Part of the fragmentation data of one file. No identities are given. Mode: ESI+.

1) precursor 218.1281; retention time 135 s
156.0874	31
200.1047	100
218.1289	13

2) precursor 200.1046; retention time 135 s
127.0890	12
155.1114	13
156.0873	67
200.1047	100

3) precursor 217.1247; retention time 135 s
155.0845	9
155.1114	6
156.0873	32
171.1199	4
199.1017	41
200.1046	100
217.1259	7

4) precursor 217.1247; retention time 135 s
155.0837	9
156.0874	33
199.1017	40
200.1047	100

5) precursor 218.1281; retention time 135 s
127.0887	1
142.1079	2
155.1115	5
156.0874	28
171.1201	4
182.0935	2
200.1046	100
218.1284	18

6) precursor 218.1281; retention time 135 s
127.0892	3
142.1082	2
155.1115	6
156.0874	29
171.1197	4
182.0941	2
200.1047	100
218.1282	16

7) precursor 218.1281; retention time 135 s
156.0873	31
200.1046	100
218.1286	18

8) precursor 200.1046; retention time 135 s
127.0890	12
155.1115	13
156.0873	63
200.1048	100

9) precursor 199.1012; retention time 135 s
74.0964	4
126.0845	4
127.0890	17
154.1070	7
155.0845	28
155.1113	20
156.0873	100
182.0939	7
199.1016	58

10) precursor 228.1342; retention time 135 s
228.1342	100

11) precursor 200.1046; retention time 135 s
127.0889	13
155.1114	15
156.0873	72
200.1047	100

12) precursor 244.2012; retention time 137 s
92.1103	100
181.0973	10
244.2015	31

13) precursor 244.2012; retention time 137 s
74.0867	11
92.1103	100
181.0973	7
244.2014	7

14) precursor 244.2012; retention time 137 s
74.0867	12
92.1103	100
244.2014	7

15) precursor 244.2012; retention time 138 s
92.1102	100
181.0971	9
244.2015	29

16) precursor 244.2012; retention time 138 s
92.1103	100
244.2015	29

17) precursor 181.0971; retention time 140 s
121.0649	100
181.0976	37

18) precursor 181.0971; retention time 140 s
121.0648	100
181.0977	45

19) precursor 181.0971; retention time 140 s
121.0648	100

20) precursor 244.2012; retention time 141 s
77.0912	96
92.1102	100
244.2015	14

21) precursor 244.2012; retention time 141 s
77.0912	71
92.1102	100
244.2014	69

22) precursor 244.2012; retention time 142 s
77.0912	100
92.1102	71
139.1191	9
197.1924	6
244.2014	64

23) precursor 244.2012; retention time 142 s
77.0912	76
92.1102	100
244.2016	69

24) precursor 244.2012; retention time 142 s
243.1977	10
244.2012	100

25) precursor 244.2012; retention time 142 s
77.0912	100
92.1102	44
139.1191	9
197.1927	6
244.2013	53

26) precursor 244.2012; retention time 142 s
77.0912	70
92.1102	100
244.2015	69

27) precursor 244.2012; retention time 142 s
59.0677	11
74.0866	7
77.0912	100
92.1102	63
244.2013	9

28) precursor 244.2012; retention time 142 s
59.0677	10
77.0913	100
92.1102	82
244.2014	12

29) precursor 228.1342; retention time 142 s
228.1342	100

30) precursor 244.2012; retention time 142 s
77.0912	100
92.1102	73
139.1190	8
244.2014	64

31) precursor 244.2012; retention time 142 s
77.0913	93
92.1102	100
244.2014	74

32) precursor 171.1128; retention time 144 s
171.1128	100

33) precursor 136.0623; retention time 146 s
136.0217	22
136.0619	100

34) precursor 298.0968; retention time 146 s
136.0618	100
298.0962	40

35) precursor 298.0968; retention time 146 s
136.0619	100
298.0961	42

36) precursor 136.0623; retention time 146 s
88.0756	100
97.0647	91
102.0338	70
110.0199	50
111.0201	59
118.0862	49
123.0804	39
125.9862	53
136.0623	66

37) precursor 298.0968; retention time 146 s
298.0968	100

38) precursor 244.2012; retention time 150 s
77.0912	100
139.1192	6
244.2014	39

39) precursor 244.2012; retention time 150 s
77.0913	100
244.2015	33

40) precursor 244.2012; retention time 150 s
77.0913	100
244.2016	31

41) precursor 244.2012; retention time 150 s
243.1977	9
244.2012	100

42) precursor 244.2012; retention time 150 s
59.0677	11
77.0912	100
92.1102	8

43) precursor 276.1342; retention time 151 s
276.1342	100

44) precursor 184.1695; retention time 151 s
184.1695	100

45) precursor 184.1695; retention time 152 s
128.1071	100
184.1697	41

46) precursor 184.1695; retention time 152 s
128.1071	100
184.1697	44

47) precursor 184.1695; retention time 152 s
128.1070	100
184.1697	81

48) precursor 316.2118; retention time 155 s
216.1231	27
316.2119	100

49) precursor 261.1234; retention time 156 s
136.0758	23
261.1237	100

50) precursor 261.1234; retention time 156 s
203.0856	1
261.1234	100

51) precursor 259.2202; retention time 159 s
180.1019	100
181.1051	12
183.1015	2
187.0964	2
259.2202	34

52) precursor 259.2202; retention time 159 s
74.0867	12
84.0444	5
92.1103	100
120.0808	12
259.2203	5

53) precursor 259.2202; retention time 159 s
92.1102	100
120.0808	8
139.1194	4
231.1128	4
259.2203	38

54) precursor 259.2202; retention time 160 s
92.1102	100
120.0808	11
231.1131	6
259.2202	31

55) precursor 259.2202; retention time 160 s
92.1102	100
139.1192	4
259.2203	38

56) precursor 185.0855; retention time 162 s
184.0821	7
185.0855	100

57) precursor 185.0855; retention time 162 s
86.0964	18
185.0853	100

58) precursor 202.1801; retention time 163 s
202.1802	100

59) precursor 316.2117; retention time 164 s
316.2118	100

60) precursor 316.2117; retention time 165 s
102.0913	51
316.2120	100
